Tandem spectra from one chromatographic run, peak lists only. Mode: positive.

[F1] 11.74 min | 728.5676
113.1293 328
133.0820 364
169.1895 537
177.1076 784
184.0706 413
213.2134 328
219.1550 378
219.2073 233
231.9964 240
235.1474 547
257.2380 999
258.2446 512
260.0354 240
287.1385 244
301.2662 413
311.2861 487
337.2654 367
341.9292 254
345.2010 279
400.2238 321
403.3315 300
531.9133 279

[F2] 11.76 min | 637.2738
147.1091 135
148.1100 24
189.1538 24
227.0327 32
239.0369 57
283.0921 46
295.0957 37
337.0074 346
338.0114 66
393.0680 439
394.0694 62
449.1246 38
469.0914 138
525.1544 442
526.1590 146
527.1625 32
581.2142 999
582.2164 269
583.2219 128
584.2213 26
635.3561 29
637.2720 268

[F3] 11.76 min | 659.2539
175.1241 39
253.0731 42
253.9497 43
280.1355 45
304.0984 45
327.1724 42
332.2419 43
333.2428 37
389.2313 81
391.1476 67
447.2593 83
514.7813 40
561.3296 47
565.5052 40
601.6928 51
619.1857 38
621.3803 41
624.2509 38
638.2708 44
639.2707 54
656.4219 55
659.2546 999

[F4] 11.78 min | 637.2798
147.1097 80
148.1129 35
189.1535 46
239.0387 108
260.9806 36
337.0098 416
338.0110 53
339.0081 46
351.1553 38
393.0702 378
394.0755 82
413.0378 37
449.1265 38
465.2239 39
469.0989 146
525.1588 498
526.1602 135
581.2192 999
582.2229 382
583.2229 43
635.3517 41
637.2781 367

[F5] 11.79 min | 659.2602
106.0258 58
133.0801 75
134.0909 58
186.1132 50
215.1473 50
254.1359 50
304.2227 47
312.2736 50
327.3733 47
332.1632 57
334.1551 50
361.2631 60
391.2307 68
419.2159 62
421.0412 51
447.2773 50
463.2136 80
471.0842 51
530.0054 63
595.0953 50
625.6681 52
659.2601 999

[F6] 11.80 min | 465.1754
112.9953 390
114.0012 102
128.1057 107
135.0709 107
161.0641 103
165.0260 107
169.0184 337
169.0490 144
170.0196 107
183.0454 130
191.1005 148
212.0477 112
227.1624 110
238.9198 105
277.1983 116
298.1651 102
312.3228 102
362.3369 102
378.1976 105
443.2830 194
463.3548 110
465.1779 999

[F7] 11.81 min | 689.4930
117.0748 31
144.0667 27
146.0922 31
201.0512 26
210.1800 34
221.1314 28
260.1229 30
261.8602 32
273.1636 29
305.0429 36
325.1703 29
327.1375 26
349.9822 31
363.2131 26
409.8612 31
410.8679 29
412.0331 27
539.9828 28
583.3109 26
601.4091 31
670.5500 28
689.4930 999

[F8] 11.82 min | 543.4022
177.1036 56
179.9213 65
181.0269 64
186.9611 53
191.0932 51
221.9598 56
250.9467 57
269.1157 56
297.1445 49
300.7877 49
325.7404 58
351.2924 60
362.6678 55
373.0679 47
377.2084 51
389.2438 62
442.1140 51
497.4032 56
523.3023 56
541.3157 68
541.4305 66
543.4009 999

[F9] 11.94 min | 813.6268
111.1163 171
113.0587 155
117.0843 176
133.0804 238
147.1030 157
169.1920 278
184.0717 999
206.0033 180
213.2160 328
221.1394 148
241.0689 169
257.2495 210
260.9559 148
279.1812 143
280.1652 150
285.8197 201
293.1416 173
301.2710 474
302.2770 206
344.9174 160
432.2657 166
532.9258 153

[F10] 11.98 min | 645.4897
102.0639 32
133.0896 45
142.0055 29
146.0874 27
166.0910 27
191.0692 29
211.0408 30
222.8593 34
255.8849 28
264.3126 29
267.8436 29
300.8733 30
307.9272 35
350.2837 34
451.3461 30
468.6630 28
505.1632 32
526.9178 28
556.0325 31
578.1326 32
643.5931 31
645.4873 999

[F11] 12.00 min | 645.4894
102.0659 14
135.1014 15
168.9571 13
177.1208 13
184.8883 15
193.1244 14
216.9639 14
217.1338 15
227.0780 13
295.9971 16
297.9462 15
339.8820 12
363.0885 12
429.7195 17
433.0057 13
484.6851 12
514.7917 12
597.0732 14
610.8734 14
639.2786 13
643.3964 12
645.4891 999

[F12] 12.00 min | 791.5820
121.0994 26
129.0571 21
144.0833 23
158.9655 20
176.1398 20
183.2163 22
184.0728 168
241.0719 25
257.2188 22
294.1157 19
301.2181 20
340.2904 22
342.3028 26
345.1057 26
403.2492 22
516.1456 19
522.7782 19
603.5433 24
605.5435 81
606.5497 45
649.5472 25
791.5836 999

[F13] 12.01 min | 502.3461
115.0732 129
129.0616 117
133.0838 231
136.0549 117
138.1333 123
191.0746 133
197.1143 119
205.1283 125
226.1384 129
287.1499 119
289.1649 127
290.1577 121
301.9776 119
333.1855 201
345.8003 143
372.2550 131
393.3871 135
414.7340 115
499.3925 999
499.4547 141
500.4025 480
502.3458 840

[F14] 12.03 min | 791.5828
70.9202 11
125.0019 11
158.9629 11
161.1281 11
177.1110 11
184.0733 88
213.2294 12
257.2475 16
265.2440 15
286.9816 21
339.2922 11
349.2278 11
395.1829 11
412.1553 13
454.8028 14
587.6055 12
605.5496 42
606.5492 34
607.5581 16
710.5062 11
730.4661 12
791.5829 999

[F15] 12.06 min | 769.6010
97.1130 109
113.1348 330
114.1413 112
127.1484 141
130.8586 104
131.1020 182
132.1076 105
133.0827 264
175.1308 290
177.1075 263
184.0725 999
213.2209 127
257.2448 355
258.2503 221
259.2151 144
285.2769 147
301.2754 194
357.2734 229
463.2179 120
478.3168 110
515.7121 109
581.2240 107

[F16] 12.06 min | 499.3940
108.0574 25
113.0037 25
130.1569 24
163.0210 28
169.0297 25
170.0414 27
170.8485 37
174.9020 25
184.0725 45
184.8909 31
204.8522 27
211.1938 27
221.0409 27
249.9198 28
283.2445 26
328.9517 29
333.1867 25
335.9065 27
466.2389 25
491.1129 34
497.3322 33
499.3951 999

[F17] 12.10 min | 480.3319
99.0818 118
141.0029 105
141.1611 104
155.0154 113
156.9677 111
167.9328 120
169.0238 274
170.9980 133
173.0117 109
175.1413 107
182.9016 114
199.1540 105
273.9779 109
285.0371 120
341.3022 105
345.1906 105
356.7530 107
369.3429 325
381.3570 131
449.2387 336
451.2530 231
480.3344 999

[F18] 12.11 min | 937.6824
113.1330 31
125.1292 33
157.1217 31
159.0887 32
159.1615 31
237.1230 31
240.1261 31
321.1759 33
342.2361 29
347.7854 32
419.8393 30
455.7160 34
456.1999 33
475.2843 44
481.2267 28
522.6297 31
613.6738 35
839.5621 32
858.3036 33
933.7225 29
934.6581 30
937.6822 999

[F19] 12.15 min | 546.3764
161.0414 57
162.0027 53
194.9412 59
214.9663 62
226.9797 57
244.1356 54
297.0109 54
302.1061 73
320.1115 63
323.1702 62
416.2456 96
417.2311 87
423.1550 58
432.2402 135
434.2502 176
435.2532 96
443.1582 55
500.3730 61
543.4278 129
544.3593 189
544.4313 72
546.3777 999

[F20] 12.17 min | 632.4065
216.1407 50
262.1530 69
278.8604 47
290.1335 72
304.0687 38
329.2362 67
345.2383 46
418.2805 40
458.2507 38
460.2618 286
461.2616 78
520.2797 138
528.3941 56
570.3816 44
571.3715 40
572.3880 313
573.3917 55
574.3932 49
586.4068 42
629.4100 38
630.3914 114
632.4070 999

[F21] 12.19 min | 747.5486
112.9729 8
124.0868 10
154.9892 9
184.0714 76
213.2212 9
339.2262 9
394.2544 8
407.2733 10
415.0411 9
425.2748 33
426.2796 9
427.2870 9
464.2315 9
470.8505 9
481.2990 58
482.2973 13
605.5330 12
605.5743 14
608.2949 9
742.5198 8
745.4550 11
747.5499 999

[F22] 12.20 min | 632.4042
166.0840 69
239.1534 42
245.1354 46
302.1246 38
308.1433 52
348.1384 41
367.3732 36
418.7873 36
458.2515 60
459.2426 65
460.2604 121
460.3423 43
461.2651 68
502.2844 55
520.2803 151
521.2917 66
570.3657 46
572.3849 280
573.3876 66
620.2615 40
630.3915 103
632.4034 999

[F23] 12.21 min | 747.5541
119.0753 10
184.0720 108
185.0736 23
212.9876 10
219.9007 10
303.2694 12
363.0035 10
366.1423 10
374.2387 10
375.4510 10
425.2816 17
433.2892 10
447.3663 10
463.6780 10
481.3167 19
600.7822 10
605.5499 20
606.5493 10
655.6072 10
690.6735 10
745.4000 18
747.5541 999

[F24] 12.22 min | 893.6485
62.9846 22
111.1179 37
133.0890 18
169.0305 20
169.2070 18
177.1138 25
212.1501 18
221.1375 18
264.9839 20
280.9697 19
285.2608 21
291.0408 21
308.1141 20
362.1405 19
433.1839 24
445.9464 18
519.2595 24
831.5035 25
889.5685 29
890.5274 49
891.5211 52
893.6467 999

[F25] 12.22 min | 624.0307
393.9674 31
413.9743 21
415.9696 23
455.9840 25
475.9890 35
477.9861 52
540.0021 141
541.0051 24
558.0132 43
622.0262 999
624.0285 24

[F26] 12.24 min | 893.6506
128.1486 17
157.1110 16
170.2021 24
175.1308 19
198.9801 16
252.2632 20
262.1710 18
267.2971 18
305.9709 16
340.1897 22
368.1510 19
380.1739 18
442.1992 17
465.2435 18
474.1393 19
514.4803 22
658.3452 17
796.2783 16
832.4964 16
890.5336 59
891.5280 32
893.6523 999

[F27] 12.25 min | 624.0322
393.9689 34
413.9764 22
455.9850 25
475.9925 25
477.9887 57
540.0045 132
558.0153 49
622.0282 999
624.0319 24

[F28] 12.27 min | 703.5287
108.0842 20
132.1094 18
151.9759 19
165.0928 18
184.0714 130
184.1045 21
188.0088 30
247.1643 18
249.1087 19
250.1671 18
310.2358 19
354.1732 18
355.2626 18
396.0670 20
416.2274 22
472.2610 20
525.7936 23
526.7832 19
553.4926 18
644.8568 20
683.4783 18
703.5284 999

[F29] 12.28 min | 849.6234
126.9919 21
146.0891 22
167.0832 23
191.1893 20
193.0877 20
210.9734 23
284.0167 20
351.2278 22
352.0777 19
401.3379 24
409.1527 19
418.1803 21
488.1377 21
491.8425 20
513.2258 20
519.2549 21
552.1232 23
590.7346 25
689.8748 22
750.2637 20
820.2473 21
849.6221 999

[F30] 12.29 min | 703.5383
101.9807 15
108.0896 17
137.1109 12
159.9888 13
175.1327 23
177.1059 12
184.0735 82
184.8173 12
213.1504 12
259.1731 13
292.9643 12
312.1690 12
316.2917 12
338.1894 23
339.2029 17
363.3007 12
364.2471 14
405.2758 12
425.3222 12
551.6503 12
568.7802 13
703.5362 999

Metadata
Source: Homo sapiens
Instrument: maXis
Study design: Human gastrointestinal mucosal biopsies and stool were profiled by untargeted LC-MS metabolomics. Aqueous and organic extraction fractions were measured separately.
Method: aqueous extract, maXis
Material: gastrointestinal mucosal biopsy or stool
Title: Human dataset
Tags: Human, Gastrointestinal tract
